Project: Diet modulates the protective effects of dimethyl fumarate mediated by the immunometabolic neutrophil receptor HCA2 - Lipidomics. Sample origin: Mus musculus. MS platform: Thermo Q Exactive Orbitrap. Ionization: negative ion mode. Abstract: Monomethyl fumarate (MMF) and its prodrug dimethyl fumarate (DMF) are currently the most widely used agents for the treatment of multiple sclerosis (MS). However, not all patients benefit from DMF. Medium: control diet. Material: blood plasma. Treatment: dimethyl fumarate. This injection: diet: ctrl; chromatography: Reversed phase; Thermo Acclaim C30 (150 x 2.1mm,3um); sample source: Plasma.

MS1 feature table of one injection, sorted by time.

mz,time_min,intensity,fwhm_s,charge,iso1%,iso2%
791.5988,8.46,2.6e5,15,1,78,-
1531.1304,8.46,2.3e5,35,-,-,-
1792.0932,8.51,7.0e5,18,1,131,-
2385.6977,8.51,6.7e5,12,1,69,48
2556.6793,8.51,4.3e5,12,-,-,-
820.5737,8.51,3.5e5,15,1,31,-
745.5039,8.51,3.0e5,13,-,-,-
1795.1068,8.51,2.9e5,21,-,-,-
2491.6948,8.51,2.7e5,12,-,-,-
780.5194,8.51,2.2e5,15,-,-,-
1666.0976,8.51,1.8e5,40,-,-,-
893.5684,8.51,1.6e5,21,-,-,-
2548.6452,8.51,1.3e5,21,-,-,-
1708.1536,8.57,7.2e5,13,-,-,-
890.5915,8.57,5.2e5,16,1,58,-
1818.1056,8.57,5.0e5,13,1,69,-
1647.1287,8.57,4.7e5,13,-,-,-
690.5078,8.57,4.4e5,13,-,-,-
2521.6527,8.57,2.4e5,19,-,-,-
1758.0876,8.57,2.0e5,24,-,-,-
1649.1476,8.57,1.7e5,30,-,-,-
1054.5229,8.63,4.6e5,14,-,-,-
920.6043,8.63,2.8e5,16,-,-,-
866.5465,8.63,1.8e5,14,-,-,-
361.1631,8.68,4.1e5,17,-,-,-
713.5601,8.73,6.3e5,20,-,-,-
2414.6811,8.79,5.1e5,17,-,-,-
1411.0685,8.79,4.6e5,10,-,-,-
1755.0510,8.79,3.9e5,10,-,-,-
2525.6427,8.79,3.1e5,13,1,153,-
1529.1267,8.79,2.9e5,23,1,96,-
1622.1344,8.84,6.2e5,10,-,-,-
746.5134,8.84,3.6e5,16,-,-,-
908.5634,8.84,2.9e5,13,-,-,-
2440.6759,8.84,2.9e5,20,-,-,-
973.4942,8.84,2.5e5,13,-,-,-
843.5481,8.90,5.1e5,16,-,-,-
1598.0937,8.90,3.6e5,13,-,-,-
847.5342,8.95,7.0e5,20,1,67,-
896.6021,8.95,6.6e5,13,-,-,-
1746.1041,8.95,3.6e5,16,-,-,-
2433.6685,8.95,2.5e5,16,1,119,-
279.2325,9.06,6.0e5,14,-,-,-
742.4838,9.06,5.0e5,12,-,-,-
1501.1077,9.06,3.4e5,20,-,-,-
697.4818,9.06,2.4e5,17,-,-,-
2255.6389,9.06,2.0e5,21,-,-,-
1604.1450,9.12,6.2e5,14,1,90,-
1707.0540,9.12,5.9e5,13,-,-,-
859.5331,9.12,5.4e5,17,-,-,-
1550.0878,9.12,5.4e5,14,1,86,108
2454.6512,9.12,3.8e5,26,1,78,-
2332.6812,9.12,3.7e5,23,1,93,44
2308.6649,9.12,3.3e5,33,-,-,-
884.5643,9.12,3.2e5,30,-,-,-
1592.1147,9.12,2.5e5,23,-,-,-
819.5491,9.16,6.2e5,26,1,48,-
810.5261,9.16,5.1e5,17,-,-,-
844.5726,9.16,3.6e5,14,-,-,-
1698.1045,9.16,2.8e5,26,-,-,-
260.4147,9.16,1.8e5,17,-,-,-
822.5293,9.23,6.1e5,11,-,-,-
438.0979,9.23,5.2e5,46,-,-,-
293.1755,9.23,3.9e5,30,-,-,-
845.5682,9.23,3.2e5,30,-,-,-
1577.1099,9.23,3.2e5,26,1,80,-
1600.1510,9.23,3.0e5,21,1,72,-
2395.7128,9.28,6.4e5,20,1,117,74
2479.6605,9.28,3.8e5,13,1,110,100
1662.1690,9.28,2.6e5,37,1,108,-
600.5209,9.34,5.6e5,13,-,-,-
554.5152,9.34,5.3e5,13,1,38,-
1749.1301,9.34,5.2e5,13,-,-,-
1696.0952,9.34,5.2e5,26,1,103,-
361.1632,9.34,5.1e5,21,-,-,-
818.5449,9.34,4.8e5,21,-,-,-
2464.7120,9.34,4.4e5,9,1,52,-
860.5813,9.34,3.5e5,17,1,52,-
2505.6719,9.34,3.4e5,13,-,-,-
1622.1340,9.34,2.6e5,13,-,-,-
1648.1581,9.34,2.6e5,27,-,-,-
2462.6910,9.34,1.7e5,17,-,-,-
1006.5236,9.39,5.4e5,13,-,-,-
1548.0997,9.39,5.4e5,13,1,108,-
1032.5387,9.39,5.0e5,13,-,-,-
1790.0976,9.39,4.7e5,17,-,-,-
890.5915,9.39,3.9e5,13,1,49,-
701.5595,9.39,3.2e5,13,-,-,-
873.5562,9.39,2.6e5,23,-,-,-
2575.6677,9.39,1.9e5,26,-,-,-
405.1895,9.39,1.6e5,13,-,-,-
1692.1417,9.44,3.6e5,21,-,-,-
1717.1546,9.44,2.9e5,30,1,91,-
1477.8591,9.44,1.6e5,13,-,-,-
946.5823,9.44,1.1e5,13,-,-,-
1686.1826,9.50,6.3e5,18,-,-,-
782.4951,9.50,6.0e5,10,-,-,-
807.5371,9.50,5.3e5,27,-,-,-
2381.6983,9.50,1.1e5,20,-,-,-
841.6304,9.56,6.2e5,14,-,-,-
